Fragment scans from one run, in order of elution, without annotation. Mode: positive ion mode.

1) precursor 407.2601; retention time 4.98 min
m/z,интенсивность
93.044,8
117.091,9
121.040,52
139.046,8
151.111,8
155.142,8
157.126,9
161.098,8
165.084,8
168.125,8
189.172,8
190.120,9
217.045,9
231.145,9
235.112,8
298.154,8
323.145,8
361.167,10
378.196,10
389.244,100
390.243,21
405.223,11

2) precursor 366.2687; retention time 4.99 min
m/z,интенсивность
106.061,14
123.082,12
137.054,12
145.101,11
147.058,10
161.095,17
162.000,10
164.109,10
170.085,11
173.129,11
189.044,11
210.118,12
302.260,11
305.237,10
308.148,11
309.112,12
329.256,11
333.236,11
348.255,100
349.254,31
364.264,11
364.317,16

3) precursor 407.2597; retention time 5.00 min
m/z,интенсивность
91.073,3
95.876,2
105.034,3
115.037,2
121.039,12
122.043,3
134.107,3
139.049,5
141.072,3
152.060,2
174.143,2
223.137,3
227.139,3
257.245,2
274.130,3
313.197,4
347.219,3
355.241,3
389.241,27
390.244,9
405.221,6
407.254,100

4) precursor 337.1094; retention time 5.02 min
m/z,интенсивность
116.965,32
127.076,35
142.078,33
143.103,30
147.110,35
163.074,30
168.104,33
181.087,33
181.117,30
183.897,36
238.118,32
241.153,30
243.102,43
246.140,35
275.124,32
299.151,43
315.104,30
321.177,30
333.872,30
335.218,100

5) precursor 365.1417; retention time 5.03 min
m/z,интенсивность
105.036,45
117.068,40
133.082,45
147.124,43
149.028,49
171.141,43
197.054,40
212.124,40
215.187,47
221.106,45
235.116,40
237.040,47
258.110,68
285.171,49
287.230,40
315.662,45
328.202,45
335.680,45
348.243,100
349.262,32
363.207,43
363.275,53

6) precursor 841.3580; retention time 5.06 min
m/z,интенсивность
107.085,62
117.069,77
126.094,56
131.046,62
141.067,59
185.101,62
209.154,62
222.142,64
279.172,100
307.168,56
353.261,56
363.119,56
369.111,56
373.305,56
421.195,100
541.235,72
555.305,59
555.516,69
580.284,64
602.238,64
827.435,64
838.423,62

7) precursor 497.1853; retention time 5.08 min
m/z,интенсивность
91.050,7
119.092,8
133.084,7
135.074,8
139.067,8
145.101,9
189.126,8
210.124,7
238.991,8
269.244,9
271.136,7
275.171,7
307.189,9
309.199,8
338.106,7
342.147,7
345.709,7
346.004,7
393.169,8
395.280,7
482.201,7
497.179,100

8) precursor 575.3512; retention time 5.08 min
m/z,интенсивность
97.100,15
107.085,16
125.098,20
153.091,11
171.101,12
217.142,12
227.127,63
245.136,24
261.109,17
336.095,12
337.097,19
369.224,55
387.238,100
397.218,27
415.231,63
416.229,16
539.321,55
540.324,24
541.322,14
555.352,12
557.338,68
558.342,36

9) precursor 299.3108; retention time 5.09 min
m/z,интенсивность
108.092,4
149.137,4
163.075,6
173.139,5
178.131,4
189.131,4
191.072,4
205.097,4
219.112,4
224.129,4
239.159,28
240.230,7
241.230,7
257.245,7
258.249,4
268.263,100
269.266,21
270.271,5
274.130,4
279.236,5
280.238,4
282.282,28

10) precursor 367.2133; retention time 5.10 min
m/z,интенсивность
107.093,7
113.056,6
117.068,7
119.063,6
123.045,6
123.080,6
169.099,5
205.165,6
238.014,6
239.151,9
242.096,6
266.251,7
329.678,6
335.097,6
347.268,5
348.238,8
365.008,6
365.136,100
365.198,5
365.245,12

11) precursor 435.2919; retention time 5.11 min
m/z,интенсивность
93.045,18
119.087,18
120.090,27
121.039,100
133.043,19
135.078,18
235.085,21
251.121,17
251.181,19
279.243,17
282.144,18
297.136,18
300.149,20
317.080,22
359.020,16
370.215,24
380.294,18
399.271,17
417.273,99
418.278,36
432.888,17
433.270,31

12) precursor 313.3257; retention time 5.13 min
m/z,интенсивность
99.045,10
105.033,10
109.107,10
121.064,10
123.113,10
125.136,10
133.100,10
149.060,39
149.128,10
153.127,10
161.095,10
183.145,10
195.100,16
207.181,10
211.201,11
223.177,11
239.107,10
268.263,100
268.296,15
269.267,36
277.216,21
279.229,26

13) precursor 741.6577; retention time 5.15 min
m/z,интенсивность
268.264,100
269.267,19
329.316,18
330.319,5
371.327,35
372.330,10

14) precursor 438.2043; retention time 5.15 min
m/z,интенсивность
105.068,46
121.040,40
139.053,58
141.126,40
145.089,42
159.100,42
187.121,52
189.123,40
195.122,42
225.993,42
227.129,50
228.129,40
237.156,42
248.075,50
279.097,46
300.231,40
316.188,48
349.170,44
368.664,46
376.034,40
435.286,100
436.282,94

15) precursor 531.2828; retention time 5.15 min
m/z,интенсивность
105.070,5
107.086,9
116.082,9
117.072,10
119.085,100
120.090,14
133.066,24
134.068,5
171.113,6
188.101,6
199.111,7
199.133,6
243.101,11
261.107,7
263.125,25
264.136,8
287.695,6
303.181,6
307.120,10
397.191,12
529.345,10
531.277,25

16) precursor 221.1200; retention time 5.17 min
m/z,интенсивность
105.033,66
106.036,12
107.084,6
125.102,6
143.999,6
145.062,7
163.075,100
164.080,25
172.985,6
175.115,6
205.151,7
209.172,7

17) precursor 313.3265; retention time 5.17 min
m/z,интенсивность
105.034,20
106.086,12
124.022,12
129.001,13
149.061,28
149.133,12
150.061,18
151.152,15
181.127,13
187.151,14
191.176,12
209.154,12
219.074,15
254.253,12
259.204,13
261.221,13
268.263,100
277.215,15
279.231,16
280.244,13
295.227,37
296.237,27

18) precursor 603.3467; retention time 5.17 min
m/z,интенсивность
97.101,6
125.096,12
135.079,6
153.089,8
171.098,5
189.112,7
227.128,60
228.132,8
379.210,7
397.223,50
398.225,13
415.231,100
416.236,26
417.237,5
549.306,16
567.318,48
568.315,17
569.320,10
585.327,58
586.327,15
587.334,7
601.309,5

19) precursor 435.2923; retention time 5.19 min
m/z,интенсивность
91.055,18
93.048,14
94.047,15
107.085,16
119.085,50
121.040,100
121.099,9
129.053,11
135.080,18
177.109,9
184.974,9
195.075,10
218.148,12
281.136,16
302.064,10
411.004,10
416.201,13
417.275,57
418.276,25
433.154,24
433.251,14
433.288,17

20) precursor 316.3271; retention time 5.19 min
m/z,интенсивность
105.031,22
106.086,17
111.120,18
121.105,20
149.059,100
165.160,17
170.191,20
193.186,21
196.145,20
215.151,15
243.208,17
245.112,18
251.238,19
256.185,16
261.202,19
268.267,48
269.259,24
279.240,22
297.235,16
306.162,19
310.182,22
314.322,33

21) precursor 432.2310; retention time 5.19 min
m/z,интенсивность
102.068,22
105.064,18
107.087,35
119.086,100
121.040,71
123.082,22
133.067,21
135.081,32
147.065,18
155.036,18
175.146,22
191.075,20
219.086,20
281.139,24
325.145,20
369.137,25
375.144,22
386.136,23
415.213,65
415.267,19
416.211,36
417.273,80

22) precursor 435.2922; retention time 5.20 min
m/z,интенсивность
94.078,2
107.087,3
107.972,2
115.005,2
119.086,7
121.041,7
122.042,3
125.102,2
137.061,3
139.056,3
156.095,3
181.192,2
188.099,4
197.121,3
240.148,3
243.130,2
321.203,2
392.917,3
417.278,9
419.280,6
433.257,5
435.286,100

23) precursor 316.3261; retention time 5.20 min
m/z,интенсивность
105.034,67
106.039,30
106.092,26
107.038,26
108.092,25
113.097,33
139.140,33
149.060,100
150.066,37
157.011,28
224.090,28
249.916,28
258.222,25
269.261,26
280.229,26
281.177,28
288.150,26
314.320,20

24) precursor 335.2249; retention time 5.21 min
m/z,интенсивность
107.085,72
139.107,72
149.059,79
149.099,66
175.141,72
195.093,100
207.100,55
271.186,69
275.193,79
275.234,69
317.257,76
322.155,69

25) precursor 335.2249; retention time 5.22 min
m/z,интенсивность
98.980,48
99.053,48
105.033,52
149.056,48
150.066,48
160.090,64
220.985,62
231.178,48
233.077,45
245.143,52
275.987,48
295.257,45
300.238,60
308.892,62
333.180,81
333.203,100

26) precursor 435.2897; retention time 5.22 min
m/z,интенсивность
101.058,7
119.078,6
120.086,6
121.040,9
122.046,9
123.041,6
135.078,5
177.111,6
209.108,6
277.164,5
281.133,10
293.214,5
297.187,5
313.166,6
319.314,6
364.166,6
369.202,6
377.095,5
398.275,6
417.275,15
418.277,7
435.283,100

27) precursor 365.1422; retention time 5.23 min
m/z,интенсивность
123.085,74
155.002,100
171.095,74
183.048,70
209.992,85
221.115,78
225.163,100
235.076,70
243.093,78
246.193,74
267.099,70
275.208,78
288.208,70
329.252,74
331.233,52
345.225,70
362.321,67
363.169,70
363.221,85

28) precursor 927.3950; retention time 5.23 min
m/z,интенсивность
129.056,8
161.035,8
182.116,8
194.029,8
201.116,9
213.048,9
216.094,8
218.107,10
229.918,8
233.135,9
339.226,8
365.149,12
365.205,12
447.223,10
477.159,8
563.969,15
567.270,10
627.280,15
923.009,35
924.008,12
925.380,11
927.382,100

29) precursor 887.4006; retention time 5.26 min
m/z,интенсивность
111.045,4
129.069,3
156.075,3
159.080,3
191.091,4
193.128,3
195.114,4
203.103,4
213.170,3
282.956,4
321.168,4
331.117,4
341.199,3
469.305,4
571.820,4
593.985,4
671.287,5
699.325,4
751.276,4
834.436,3
884.450,5
887.390,100

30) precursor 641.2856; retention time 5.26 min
m/z,интенсивность
103.075,55
133.102,58
163.113,71
171.136,58
173.095,55
175.128,61
187.115,68
200.150,55
200.176,100
267.155,63
289.116,66
300.852,76
303.184,58
329.153,63
331.164,68
351.865,79
402.201,66
437.234,58
441.088,71
459.750,55
595.352,55
633.392,68

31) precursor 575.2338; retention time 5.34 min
m/z,интенсивность
111.084,10
149.060,22
151.152,9
195.075,12
227.127,10
228.128,15
261.108,43
262.071,9
308.117,11
337.104,100
338.104,34
357.121,10
370.051,10
384.220,10
385.221,17
386.218,13
389.758,13
411.669,10
416.334,9
537.310,11
555.315,16
557.323,12

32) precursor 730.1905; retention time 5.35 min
m/z,интенсивность
105.034,19
105.070,9
139.077,9
149.058,34
160.992,18
178.998,19
197.013,13
198.015,9
200.170,9
215.017,11
274.120,9
338.110,9
346.078,10
395.233,9
416.066,72
417.065,19
419.241,10
434.076,100
435.081,34
436.075,13
644.881,9
730.182,13

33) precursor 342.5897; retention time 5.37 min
m/z,интенсивность
105.033,100
149.060,73
150.061,12
150.983,16
163.074,34
164.078,7
193.081,7
212.983,6
215.128,6
220.989,22
239.000,12
240.228,7
257.006,7
265.017,16
267.017,11
269.015,14
283.024,24
285.026,10
287.019,9
288.025,6
340.113,27
341.087,11

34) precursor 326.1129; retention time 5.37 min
m/z,интенсивность
93.070,14
105.035,52
106.039,29
127.082,13
133.098,14
149.060,100
163.077,13
200.038,13
207.061,18
211.175,14
217.197,16
267.262,23
280.263,35
285.292,14
289.167,15
293.214,22
296.126,16
307.224,14
308.261,16
309.231,14
311.217,14
323.259,14

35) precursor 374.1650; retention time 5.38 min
m/z,интенсивность
105.034,30
106.039,9
149.060,100
150.061,10
217.168,3
255.227,4
269.265,4
315.119,5

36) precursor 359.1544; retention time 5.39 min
m/z,интенсивность
105.033,30
125.098,3
149.059,100
150.062,17
157.088,4
163.075,37
164.078,12
177.162,3
195.180,6
201.149,5
213.185,3
219.151,3
246.143,3
265.114,4
273.075,4
291.196,3
341.251,5
343.255,9

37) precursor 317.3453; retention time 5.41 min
m/z,интенсивность
105.033,24
106.035,7
149.060,100
150.062,22
298.305,3

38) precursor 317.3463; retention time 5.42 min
m/z,интенсивность
105.033,21
106.038,4
137.136,3
149.060,100
150.063,14
151.064,3
263.242,4
281.246,3
298.313,4
299.263,4

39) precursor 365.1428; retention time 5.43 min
m/z,интенсивность
105.068,87
123.080,63
139.112,53
149.096,70
181.095,100
197.053,53
229.193,87
244.101,47
307.136,73
310.151,73
313.243,63
314.261,70
323.116,67
323.155,60
329.241,47
349.251,63
363.157,57

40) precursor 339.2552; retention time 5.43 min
m/z,интенсивность
337.104,100
337.231,4
339.252,30

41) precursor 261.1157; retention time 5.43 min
m/z,интенсивность
127.109,62
145.070,56
147.117,76
149.131,71
171.100,56
177.157,62
206.172,59
207.141,79
209.200,76
226.186,44
242.179,76
245.229,53
259.128,100
259.185,56
259.282,38

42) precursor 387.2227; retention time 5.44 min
m/z,интенсивность
107.050,11
115.054,10
117.070,18
121.104,7
135.082,11
136.085,9
145.063,11
158.069,10
173.096,13
191.108,100
192.107,17
237.149,55
238.154,17
254.246,17
282.279,16
283.280,10
305.117,16
305.150,9
323.116,11
341.130,22
359.139,9
385.339,8

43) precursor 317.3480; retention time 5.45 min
m/z,интенсивность
95.091,6
97.100,6
105.033,56
123.049,5
137.096,5
139.112,5
149.059,100
149.128,9
150.063,27
159.970,6
161.136,6
165.127,6
165.163,5
171.094,9
171.170,6
183.140,6
190.166,5
244.223,7
245.227,9
247.117,7
263.236,16
299.266,5

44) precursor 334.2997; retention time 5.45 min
m/z,интенсивность
105.033,34
106.036,12
125.093,7
135.043,6
149.059,100
150.063,29
151.062,7
155.138,7
183.137,7
209.126,7
211.175,6
220.138,7
223.172,6
225.056,6
227.112,7
263.238,12
281.243,13
282.244,11
291.189,6
297.259,6
316.326,7
326.179,7

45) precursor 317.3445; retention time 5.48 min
m/z,интенсивность
105.033,36
106.035,8
123.960,7
149.060,100
149.135,7
150.062,27
151.068,11
156.113,7
158.016,8
209.015,9
220.176,7
223.058,15
224.063,7
225.046,12
227.025,6
258.244,6
263.195,7
279.226,6
299.171,8
299.199,8
301.211,6
306.725,8

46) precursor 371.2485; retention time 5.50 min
m/z,интенсивность
105.034,12
122.072,8
125.096,13
126.098,7
127.111,10
137.098,7
149.059,28
153.092,12
171.104,38
172.104,8
175.110,7
189.111,16
190.125,8
201.158,7
227.129,20
268.262,12
269.265,12
291.219,7
297.218,7
299.061,7
369.441,7
371.244,100

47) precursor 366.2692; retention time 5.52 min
m/z,интенсивность
103.054,31
106.071,30
108.085,28
139.112,31
143.089,33
153.094,33
158.080,37
160.087,36
175.054,33
175.110,33
179.177,30
182.156,30
199.044,34
250.149,37
257.143,36
265.169,31
268.172,37
280.197,30
305.113,51
341.128,46
348.255,100
359.143,33

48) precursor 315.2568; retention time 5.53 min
m/z,интенсивность
105.033,24
106.037,12
125.097,7
127.111,7
133.102,12
141.129,9
149.060,100
150.063,7
153.129,6
169.123,10
171.102,6
181.165,6
187.128,6
243.220,5
261.219,14
279.232,23
280.244,6
281.241,7
295.228,8
297.239,7
299.261,7
313.326,6

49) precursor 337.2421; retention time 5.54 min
m/z,интенсивность
95.087,26
119.051,27
121.103,24
123.071,22
145.101,26
167.183,26
195.142,24
207.181,25
209.189,25
227.067,25
233.117,33
245.072,27
246.218,31
299.161,24
299.264,56
300.264,15
323.130,28
335.217,100

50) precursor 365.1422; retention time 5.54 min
m/z,интенсивность
105.068,12
106.037,6
107.085,5
113.095,6
149.135,6
171.115,6
196.182,7
231.980,5
323.202,6
327.174,5
349.212,5
359.162,7
363.231,7
365.137,100

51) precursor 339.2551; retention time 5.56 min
m/z,интенсивность
91.885,5
105.033,5
130.074,6
156.088,5
159.118,5
168.982,5
183.991,6
199.136,5
209.113,4
236.013,5
240.059,4
247.118,4
249.172,4
271.208,5
277.134,5
280.178,5
296.181,5
337.104,100
337.232,9
339.250,99

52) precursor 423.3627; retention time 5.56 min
m/z,интенсивность
104.070,9
112.074,8
133.085,7
147.120,8
159.118,7
165.132,10
183.035,7
189.121,7
209.152,9
212.993,8
225.095,7
233.157,8
237.147,8
245.137,7
256.156,8
263.072,8
320.296,100
321.299,18
322.302,9
324.264,8
326.276,9
423.357,16

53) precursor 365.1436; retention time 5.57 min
m/z,интенсивность
118.068,48
133.100,41
142.977,48
161.133,45
163.075,48
195.033,59
199.169,100
205.160,59
216.121,64
220.091,68
233.120,43
252.055,50
267.158,50
268.169,48
280.124,43
326.146,50
347.248,45
349.246,36
361.197,55
363.155,73
363.228,45

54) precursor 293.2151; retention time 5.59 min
m/z,интенсивность
116.063,17
137.096,23
143.079,13
149.098,13
151.112,100
152.113,20
155.108,15
159.120,15
162.134,13
163.079,14
165.134,23
178.132,16
195.136,15
207.146,13
215.055,14
215.178,13
248.269,15
257.187,27
263.947,13
275.194,24
276.204,16
291.181,22

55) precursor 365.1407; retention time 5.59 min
m/z,интенсивность
103.052,3
137.065,4
153.126,3
173.116,3
173.999,4
187.141,4
190.142,4
211.120,4
213.019,3
213.118,4
243.090,5
277.200,4
302.278,3
348.257,3
348.758,4
362.248,4
363.156,100
363.219,5
363.282,4

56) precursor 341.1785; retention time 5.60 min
m/z,интенсивность
105.033,18
105.073,13
107.051,26
115.052,8
129.070,7
132.056,9
133.063,23
135.080,33
145.065,12
147.083,16
158.079,7
159.075,7
161.098,16
163.074,49
173.094,12
191.107,100
191.171,7
192.109,10
193.075,7
259.165,7
325.142,28
326.147,21

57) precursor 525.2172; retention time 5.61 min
m/z,интенсивность
105.068,56
133.087,71
135.117,56
157.088,51
159.080,63
173.111,63
199.169,100
200.178,98
208.098,59
221.139,63
226.217,56
227.163,54
239.167,54
281.090,56
331.066,59
365.122,54
396.222,54
409.160,61
409.244,56
433.314,54
437.263,61
490.351,54

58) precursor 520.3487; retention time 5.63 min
m/z,интенсивность
104.107,28
105.032,33
124.997,55
133.077,18
134.091,23
157.117,19
159.125,18
163.076,66
166.089,19
184.073,100
207.062,27
210.110,18
215.049,18
221.123,21
231.090,20
243.153,19
265.182,18
301.097,20
320.153,21
442.120,19
502.323,19
503.329,19

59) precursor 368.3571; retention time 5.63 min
m/z,интенсивность
106.049,27
107.085,26
111.078,24
112.974,24
113.097,29
115.074,24
133.068,26
182.186,23
212.126,23
231.139,24
254.263,26
268.263,20
277.218,24
278.221,29
283.274,23
291.260,25
318.281,31
326.136,31
328.200,26
333.207,29
366.138,100
366.234,23

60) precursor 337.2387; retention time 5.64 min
m/z,интенсивность
105.066,29
125.096,31
179.001,32
258.158,32
275.089,31
312.199,35
314.226,37
325.171,34
335.219,23
337.237,100

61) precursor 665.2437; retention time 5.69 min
m/z,интенсивность
115.954,8
185.984,9
210.133,9
227.196,8
259.172,8
287.166,9
327.174,8
330.209,11
333.207,12
337.104,43
338.104,18
351.119,100
352.123,19
353.078,8
375.155,9
384.224,8
396.994,8
443.286,8
477.706,9
524.750,9
658.418,9
663.373,14

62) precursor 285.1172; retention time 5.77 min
m/z,интенсивность
91.054,6
105.034,48
106.039,6
112.120,7
123.120,6
140.117,6
141.127,8
151.116,7
161.130,7
163.076,100
164.078,15
217.202,5
231.215,6
235.207,5
241.264,7
243.062,7
243.149,7
243.217,7
251.201,10
251.229,6
266.219,6
270.217,6

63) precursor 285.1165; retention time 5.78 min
m/z,интенсивность
105.033,32
106.035,3
163.075,100
164.080,13
251.204,4

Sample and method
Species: Homo sapiens
Instrument: maXis
Run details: material: skin swab
Project: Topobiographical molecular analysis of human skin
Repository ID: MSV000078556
